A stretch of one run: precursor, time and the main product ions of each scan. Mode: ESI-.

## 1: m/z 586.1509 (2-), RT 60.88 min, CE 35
255.1315;3, 513.2247;2, 541.2298;3, 542.3615;4, 564.1561;100

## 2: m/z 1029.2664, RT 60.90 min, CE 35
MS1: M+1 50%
821.2054;2, 985.1305;100

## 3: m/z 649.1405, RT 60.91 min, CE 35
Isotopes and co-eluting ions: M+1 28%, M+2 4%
588.2986;3, 605.1387;100, 616.2263;6, 617.2154;2

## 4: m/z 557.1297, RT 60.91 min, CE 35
471.2797;3, 513.1524;100, 535.1555;11

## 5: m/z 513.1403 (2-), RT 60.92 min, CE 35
144.9855;5, 163.0415;46, 187.1472;8, 210.5592;4, 211.1728;9, 291.2021;51, 292.3570;5, 316.0618;3, 325.2567;8, 347.2869;3, 349.0986;100, 367.0711;50, 453.1661;4, 469.1342;46, 481.0591;3, 491.1876;14, 495.2735;4, 658.9921;11, 771.0927;8, 772.0845;3, 863.0652;9, 881.1516;20

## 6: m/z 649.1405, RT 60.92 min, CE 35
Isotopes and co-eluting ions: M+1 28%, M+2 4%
255.2112;3, 283.2454;4, 298.1123;4, 299.2260;7, 599.8752;2, 604.6716;2, 606.1463;100, 617.3571;13, 618.2960;2, 627.8912;4, 630.8572;4, 632.0604;8

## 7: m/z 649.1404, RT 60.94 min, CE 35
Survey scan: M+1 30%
179.9912;2, 283.9510;5, 298.2090;6, 299.0681;9, 313.3286;4, 473.5109;5, 482.8580;2, 488.9224;3, 574.3797;2, 587.3018;2, 588.4212;2, 590.1779;3, 603.4224;2, 604.2465;2, 606.1018;100, 606.7943;2, 611.9377;3, 617.1140;6, 628.2920;3, 632.1849;7, 636.3859;3

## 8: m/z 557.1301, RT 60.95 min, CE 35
349.1285;2, 471.1686;3, 513.0988;100, 535.1339;7

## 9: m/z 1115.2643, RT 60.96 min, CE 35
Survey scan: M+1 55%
659.1511;4, 703.4910;2, 728.9882;2, 796.1406;3, 841.6143;2, 909.1353;4, 1027.1077;3, 1028.9503;100, 1029.8379;8, 1041.7043;2, 1071.8950;3, 1072.9788;45, 1081.1332;7, 1098.2928;2

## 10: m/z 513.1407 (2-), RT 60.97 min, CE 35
144.9723;3, 162.9357;59, 187.1978;4, 211.1045;20, 219.2290;4, 291.0963;50, 292.0718;5, 316.1419;3, 325.0745;2, 338.1910;5, 349.0601;100, 367.1696;38, 437.5601;4, 440.0098;3, 467.2218;4, 469.2747;38, 491.2029;10, 495.3624;3, 659.4816;3, 771.1511;15, 863.2200;9, 881.1693;20

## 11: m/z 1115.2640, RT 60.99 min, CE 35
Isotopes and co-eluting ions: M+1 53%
985.1262;3, 1027.1941;100, 1028.9512;3, 1070.3953;4, 1071.0492;36

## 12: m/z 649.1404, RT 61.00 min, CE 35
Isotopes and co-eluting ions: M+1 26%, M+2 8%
255.1674;5, 271.2256;5, 283.2675;5, 284.1295;4, 285.0913;6, 298.0997;20, 299.0953;24, 461.4237;3, 520.2487;6, 526.2100;3, 548.2418;2, 586.1335;3, 587.2324;3, 590.4537;5, 605.0697;16, 606.2369;100, 614.2383;4, 617.1325;8, 618.4330;4, 627.6826;7, 631.5438;6, 632.3759;5

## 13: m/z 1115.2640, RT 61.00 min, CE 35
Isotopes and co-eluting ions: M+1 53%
567.3553;3, 661.1131;2, 941.5066;3, 1027.2345;8, 1028.3337;13, 1029.1416;100, 1030.8529;4, 1055.1195;6, 1072.9121;35, 1073.5286;2, 1098.3853;5

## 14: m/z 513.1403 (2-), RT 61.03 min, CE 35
163.1109;56, 187.0925;7, 210.9838;22, 219.0888;5, 291.1594;43, 292.2388;4, 325.1797;4, 329.1776;3, 338.2310;6, 349.2213;100, 367.0563;46, 431.0978;3, 467.3247;3, 469.2469;49, 485.3642;3, 495.3141;4, 659.2078;10, 771.2111;15, 863.1443;11, 864.0643;7, 880.9925;12, 882.0718;5

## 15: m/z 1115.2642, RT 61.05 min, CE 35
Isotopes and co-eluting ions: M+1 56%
985.2488;4, 1027.1897;100, 1028.8926;5, 1070.9099;29

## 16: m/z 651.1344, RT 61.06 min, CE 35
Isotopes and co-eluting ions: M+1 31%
207.0934;3, 227.0191;4, 255.0991;20, 271.1119;12, 283.0432;25, 284.1158;37, 285.1505;24, 297.0636;13, 298.0803;52, 299.0790;100, 327.1371;9, 341.1823;8, 429.2309;10, 443.2001;3, 489.2252;11, 589.2131;5, 605.4345;3, 606.2720;8, 607.2590;7, 623.2743;7, 632.8088;4, 633.4155;9

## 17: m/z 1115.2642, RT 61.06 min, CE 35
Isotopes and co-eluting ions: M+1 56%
529.3441;3, 578.9929;6, 832.1412;3, 1027.1265;9, 1028.3154;5, 1029.1741;100, 1031.3308;3, 1073.0751;39, 1081.3730;2, 1098.2769;2

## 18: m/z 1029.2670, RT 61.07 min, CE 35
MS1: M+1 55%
617.2740;2, 619.4597;3, 869.4253;4, 883.5222;2, 986.3516;15, 987.2104;100, 1009.1052;4, 1013.2656;3

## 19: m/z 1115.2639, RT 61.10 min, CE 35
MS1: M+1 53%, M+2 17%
659.2827;2, 863.1471;3, 985.1938;3, 1027.1021;100, 1028.8373;3, 1070.9988;31

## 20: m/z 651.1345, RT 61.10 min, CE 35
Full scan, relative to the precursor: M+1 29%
227.1173;6, 249.1755;3, 254.9882;24, 271.0563;12, 283.0288;27, 284.0489;45, 285.1478;23, 297.0705;11, 298.0908;57, 299.1723;100, 327.2227;7, 341.1589;8, 351.0668;3, 429.1086;8, 443.0881;5, 489.1862;10, 589.2441;3, 606.0641;8, 607.2267;8, 623.0836;4, 632.4897;4, 633.3029;11

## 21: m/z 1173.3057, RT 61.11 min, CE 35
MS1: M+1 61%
469.1251;16, 587.2590;2, 659.0197;7, 717.3006;5, 761.1993;6, 985.2544;5, 990.7345;2, 1042.8643;3, 1083.0377;3, 1085.0797;4, 1129.1067;100

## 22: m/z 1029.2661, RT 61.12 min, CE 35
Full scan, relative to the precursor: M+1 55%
291.2451;3, 292.1375;5, 789.7709;2, 791.6134;2, 823.0679;7, 844.5569;2, 867.2246;3, 932.0309;2, 942.0665;6, 969.3291;4, 985.3392;2, 986.6895;42, 987.3262;100, 1012.3179;8

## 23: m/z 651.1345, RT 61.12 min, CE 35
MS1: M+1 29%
228.1292;4, 249.1643;4, 255.0998;12, 256.1091;11, 271.0796;7, 272.1437;6, 283.1292;21, 284.0917;34, 285.1479;30, 286.1131;13, 297.2073;13, 298.0612;31, 299.0612;100, 300.0792;41, 327.2415;5, 328.0876;5, 341.1682;4, 429.3210;4, 430.2732;5, 490.1738;8, 633.2971;11, 634.2425;10

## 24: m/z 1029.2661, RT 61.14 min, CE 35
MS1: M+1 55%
617.2734;3, 618.0031;3, 635.1593;2, 821.6946;6, 822.3932;3, 864.8566;3, 941.0656;2, 943.7163;3, 985.2751;41, 986.2510;100

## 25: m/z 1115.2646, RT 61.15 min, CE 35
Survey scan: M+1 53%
863.9998;7, 907.5160;2, 984.2168;2, 986.1240;5, 1027.7280;85, 1028.3928;100, 1070.9745;8, 1071.8965;72, 1095.9843;2, 1098.2830;5

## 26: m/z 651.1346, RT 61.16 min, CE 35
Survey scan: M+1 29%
227.0282;6, 255.1874;17, 256.0658;4, 269.1534;3, 271.1491;10, 283.0638;27, 284.0981;41, 285.1084;21, 297.2843;13, 298.1123;49, 299.1900;100, 327.1574;9, 341.1537;7, 429.1837;9, 443.2155;5, 445.1882;3, 489.0881;9, 606.2596;9, 607.2367;4, 623.0747;5, 632.3695;3, 633.2273;11

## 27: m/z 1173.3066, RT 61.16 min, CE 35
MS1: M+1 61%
469.1082;14, 615.2438;8, 659.2183;7, 717.2275;6, 749.5763;3, 760.9429;24, 861.1614;2, 897.3630;3, 948.3949;3, 965.1309;3, 968.9977;2, 1041.0902;2, 1042.8411;2, 1087.2246;7, 1129.2373;100, 1154.3842;2

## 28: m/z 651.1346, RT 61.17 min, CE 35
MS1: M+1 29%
227.1130;4, 255.1580;11, 256.1727;10, 271.0708;8, 271.9319;3, 283.2371;20, 284.0984;35, 285.0743;23, 286.0931;5, 296.9929;8, 298.1069;37, 299.1315;100, 300.1365;41, 327.2056;5, 328.1848;3, 429.0532;4, 489.2430;4, 490.1628;8, 605.5978;3, 608.2065;3, 633.2143;6, 634.1793;11

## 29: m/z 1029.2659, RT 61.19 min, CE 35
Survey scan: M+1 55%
291.0293;4, 325.1312;4, 617.1385;5, 660.0502;2, 822.0339;8, 985.4878;30, 986.2833;100, 1012.0737;3

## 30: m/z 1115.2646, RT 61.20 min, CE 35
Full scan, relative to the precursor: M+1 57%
660.0455;4, 703.8718;4, 839.6049;2, 863.9922;4, 1027.4778;15, 1028.2363;100, 1030.1741;2, 1071.2214;6, 1071.9056;43, 1097.5731;3

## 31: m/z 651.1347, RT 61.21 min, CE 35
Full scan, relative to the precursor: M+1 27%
228.1271;7, 255.1886;15, 255.9926;6, 272.1629;7, 283.0764;14, 284.0609;43, 285.0748;35, 286.1874;9, 297.0359;9, 298.0991;37, 299.1218;100, 300.2009;57, 341.1028;6, 342.0734;4, 429.2626;4, 430.1683;7, 489.3884;4, 490.2215;7, 606.2450;4, 622.3070;5, 633.2669;8, 634.3204;7

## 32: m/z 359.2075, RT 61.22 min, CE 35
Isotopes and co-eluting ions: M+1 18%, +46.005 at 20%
185.0726;4, 200.9538;5, 271.3102;2, 275.3328;3, 295.1055;2, 300.2800;4, 301.1438;3, 313.1671;12, 315.1348;11, 327.2144;100, 331.2700;6, 341.2801;67, 343.1698;15, 344.4165;4

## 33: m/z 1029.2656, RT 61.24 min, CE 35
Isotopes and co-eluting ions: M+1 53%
291.2257;3, 367.1364;3, 617.2140;3, 659.2253;3, 821.1855;6, 985.1547;100

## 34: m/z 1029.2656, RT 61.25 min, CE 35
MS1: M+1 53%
291.2021;2, 617.1934;5, 618.0022;3, 659.7189;3, 660.3522;2, 822.1016;5, 866.1923;2, 941.3610;3, 985.4719;30, 986.2705;100

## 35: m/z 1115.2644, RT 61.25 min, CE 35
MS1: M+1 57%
368.0612;2, 659.1793;6, 660.1572;2, 678.2530;3, 703.0622;2, 703.9364;3, 985.3331;3, 986.4000;2, 1027.1746;9, 1028.2158;100, 1029.8936;8, 1071.9370;67, 1097.4609;3, 1098.1753;2

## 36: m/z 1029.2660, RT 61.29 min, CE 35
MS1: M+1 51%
291.0728;4, 367.1285;3, 617.1225;2, 658.9691;3, 821.1465;6, 985.0409;100

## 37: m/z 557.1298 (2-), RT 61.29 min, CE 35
513.0966;100, 535.0050;21

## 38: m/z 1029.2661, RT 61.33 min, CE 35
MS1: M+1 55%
290.9645;2, 325.0889;2, 367.1260;3, 617.0099;5, 659.3065;2, 821.2771;4, 985.0760;100

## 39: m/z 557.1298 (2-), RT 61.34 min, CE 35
349.2439;2, 471.2474;2, 513.0775;100, 535.0928;24

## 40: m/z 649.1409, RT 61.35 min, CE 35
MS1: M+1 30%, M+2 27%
602.2415;2, 605.2055;100, 616.0989;2, 617.2452;3, 631.1859;8

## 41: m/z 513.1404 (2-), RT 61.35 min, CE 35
145.0211;8, 163.0310;34, 187.0375;12, 211.1002;6, 216.9936;3, 219.1708;4, 291.0597;100, 292.1404;4, 316.0617;3, 329.2914;3, 338.2462;5, 349.0994;66, 367.0737;65, 431.2990;6, 440.4581;8, 469.1409;23, 495.1677;4, 659.0308;13, 660.1115;5, 863.1132;20, 881.0892;36, 882.0704;7

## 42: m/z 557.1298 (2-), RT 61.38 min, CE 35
513.0984;100, 534.9830;28

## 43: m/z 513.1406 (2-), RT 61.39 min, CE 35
145.0677;7, 163.0650;42, 186.9536;13, 211.0229;6, 219.0639;9, 291.1707;100, 292.2104;7, 307.1163;4, 338.1152;6, 349.2251;66, 367.1281;87, 431.2072;3, 440.1077;9, 469.2231;31, 491.1370;14, 495.2641;3, 615.1558;4, 659.1366;26, 771.1636;4, 863.1433;29, 880.9510;49, 882.0398;11

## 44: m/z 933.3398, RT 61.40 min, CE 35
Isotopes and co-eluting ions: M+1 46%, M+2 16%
471.2427;4, 799.3094;19, 842.9847;7, 873.3667;5, 889.3101;100, 915.3637;3

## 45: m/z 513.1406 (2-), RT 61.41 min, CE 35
144.9746;6, 163.0578;40, 187.0065;9, 211.1661;5, 219.0860;6, 291.0987;100, 292.0262;19, 307.2307;6, 349.1117;68, 367.1479;85, 368.2412;10, 440.3919;10, 467.0359;4, 469.3073;16, 470.1277;5, 491.3786;12, 659.0875;18, 660.2162;5, 863.1376;25, 864.1539;9, 881.1396;43, 882.1443;16

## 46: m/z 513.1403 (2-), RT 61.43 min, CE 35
145.0677;8, 163.0915;38, 187.0735;10, 211.0551;7, 219.0580;7, 265.2889;2, 291.1199;100, 292.1520;4, 307.1502;3, 338.2284;3, 349.2722;53, 367.1750;81, 368.0759;7, 431.3619;5, 440.2148;6, 469.1587;33, 491.2357;10, 659.1018;14, 771.2513;3, 863.0554;20, 881.0810;36, 882.1188;8

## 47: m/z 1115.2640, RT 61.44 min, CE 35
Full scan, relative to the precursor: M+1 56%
659.0742;7, 704.9897;2, 864.4857;3, 921.4628;3, 987.7058;2, 1013.2917;4, 1027.2557;3, 1029.1016;100, 1031.2378;2, 1072.8820;49, 1085.3171;4, 1098.3262;2, 1099.2142;25

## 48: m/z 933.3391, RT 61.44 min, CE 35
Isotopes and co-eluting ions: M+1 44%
415.2414;5, 499.1262;3, 587.4336;3, 724.7036;3, 757.2958;4, 799.1790;13, 889.2867;100, 905.6172;3, 915.2010;6

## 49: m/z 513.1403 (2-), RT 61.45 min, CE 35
145.0905;5, 163.1024;35, 187.0338;12, 211.0875;5, 219.1032;7, 291.1310;100, 292.1331;15, 307.1780;6, 349.1904;54, 367.0966;81, 368.1406;9, 440.2327;6, 469.1683;19, 491.2621;11, 495.2087;6, 659.1115;14, 660.2368;5, 863.1640;24, 864.1816;8, 880.4812;3, 881.1216;42, 882.1264;11

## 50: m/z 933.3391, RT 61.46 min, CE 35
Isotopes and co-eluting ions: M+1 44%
414.8033;2, 428.9928;4, 454.3842;3, 486.2967;5, 528.4569;2, 540.1857;4, 577.6298;2, 596.3378;3, 614.0265;6, 659.4697;4, 680.3926;3, 758.3555;4, 798.8638;6, 799.9608;15, 846.2172;7, 874.3661;6, 889.4122;17, 890.2734;100, 896.0480;7, 915.8554;5, 916.4600;6

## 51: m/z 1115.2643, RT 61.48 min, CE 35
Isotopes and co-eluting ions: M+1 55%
367.2556;8, 659.0663;25, 702.9202;12, 863.0786;7, 1027.1121;100, 1029.2783;2, 1070.2653;9, 1071.0078;55

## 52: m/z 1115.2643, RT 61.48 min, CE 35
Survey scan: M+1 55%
605.5421;5, 661.1475;4, 703.4432;4, 705.0203;11, 718.8893;3, 741.1286;3, 757.0037;2, 864.1290;10, 986.3501;4, 987.3575;3, 1001.1663;4, 1011.6804;8, 1012.3098;3, 1028.0997;17, 1029.0261;100, 1029.7168;15, 1044.3884;6, 1055.2002;9, 1072.7749;37, 1073.5118;3, 1088.0034;6, 1098.9929;3

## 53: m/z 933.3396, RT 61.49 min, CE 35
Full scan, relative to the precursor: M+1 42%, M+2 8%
483.3513;4, 499.4562;3, 799.1967;8, 855.9754;2, 889.2430;100, 915.3763;3

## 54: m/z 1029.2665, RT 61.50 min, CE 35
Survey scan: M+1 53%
292.1399;2, 560.1794;2, 661.2878;8, 702.8554;2, 719.0480;2, 821.9313;2, 823.3130;7, 866.2372;2, 941.7759;3, 986.2942;4, 987.2576;100, 997.1825;2, 1013.1069;4

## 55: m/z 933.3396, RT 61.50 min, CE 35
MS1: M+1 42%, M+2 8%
300.0914;3, 306.9436;2, 319.8897;3, 595.3392;6, 606.0772;7, 612.7299;3, 644.3888;4, 799.1949;8, 800.4040;9, 848.1529;2, 890.2089;100, 912.1972;4, 916.1437;6

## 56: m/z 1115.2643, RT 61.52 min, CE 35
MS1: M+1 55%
367.1810;4, 658.5543;2, 659.2035;18, 702.8046;9, 863.1953;2, 985.3480;3, 1027.1410;100, 1028.9314;3, 1070.3052;5, 1071.0205;44, 1096.3411;4

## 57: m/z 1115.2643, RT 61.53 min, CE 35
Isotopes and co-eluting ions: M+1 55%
367.2566;4, 431.1324;3, 613.6437;4, 659.6031;7, 704.0532;28, 705.0837;6, 722.9253;4, 724.5100;6, 810.7911;4, 823.0695;3, 907.8567;10, 941.7610;4, 987.7074;6, 1027.9248;16, 1029.1320;100, 1031.1321;15, 1037.5193;8, 1055.0859;6, 1071.6990;5, 1072.7793;74, 1074.9319;3, 1098.9590;21

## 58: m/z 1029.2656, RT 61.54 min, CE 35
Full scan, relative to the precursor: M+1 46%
291.2955;6, 292.3373;2, 618.3016;3, 660.3560;11, 661.2614;10, 823.0773;9, 836.5424;3, 925.3848;2, 943.4817;3, 986.5000;20, 987.2080;100, 1013.5858;6

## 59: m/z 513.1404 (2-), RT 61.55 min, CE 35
145.0854;6, 163.0040;40, 187.0786;8, 219.1651;5, 291.0912;100, 292.1664;12, 329.2502;5, 349.2181;64, 367.1440;71, 368.1432;9, 431.5518;6, 440.1671;4, 467.5322;4, 469.2719;22, 491.1234;11, 495.2589;5, 659.0407;20, 660.2179;6, 863.1308;23, 864.3022;13, 881.1028;43, 882.2181;15

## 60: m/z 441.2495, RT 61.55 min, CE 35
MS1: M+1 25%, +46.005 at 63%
162.8594;3, 219.0571;5, 237.1902;22, 274.1615;2, 275.0682;5, 307.1919;5, 309.3761;2, 320.9491;3, 323.2525;11, 331.0391;5, 339.0823;7, 349.3035;4, 351.2566;4, 353.1884;13, 368.3069;4, 381.1792;100, 395.0140;12, 397.3169;19, 398.7260;13, 403.1315;4, 407.1063;4, 423.1270;11

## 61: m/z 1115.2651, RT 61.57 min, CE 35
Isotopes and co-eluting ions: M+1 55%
367.1444;6, 658.4809;3, 659.2714;15, 703.0502;8, 984.6370;2, 1027.1780;100, 1029.1016;3, 1070.9675;48, 1097.0028;2, 1097.6907;3

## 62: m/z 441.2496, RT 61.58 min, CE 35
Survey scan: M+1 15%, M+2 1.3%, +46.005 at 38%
143.0107;4, 161.0045;10, 237.2079;9, 291.2274;2, 309.1381;7, 323.0800;4, 335.0490;4, 339.2734;14, 343.2992;3, 353.2744;11, 355.1347;3, 360.3645;2, 379.1412;10, 381.2271;100, 394.9957;8, 397.2951;15, 399.1849;14, 411.0227;5, 423.1932;22

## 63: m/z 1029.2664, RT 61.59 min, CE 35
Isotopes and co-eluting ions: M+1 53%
325.2521;2, 588.2177;3, 659.4850;2, 660.5487;2, 673.1848;2, 679.4407;2, 823.2362;6, 869.3746;2, 887.4935;3, 933.7242;3, 945.3595;7, 985.2556;2, 986.4247;13, 987.1759;100, 1011.7031;2, 1012.9956;2

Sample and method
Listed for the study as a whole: Petroselinum crispum, blank sample
MS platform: LTQ-FT (Thermo Fisher Scientific)
Sample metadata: cultivar: Paramount; treatment: greenhouse grown, 15N labeled; organism: Petroselinum crispum; tissue: shoot
Title: LC-MS analysis of parsley
Accession: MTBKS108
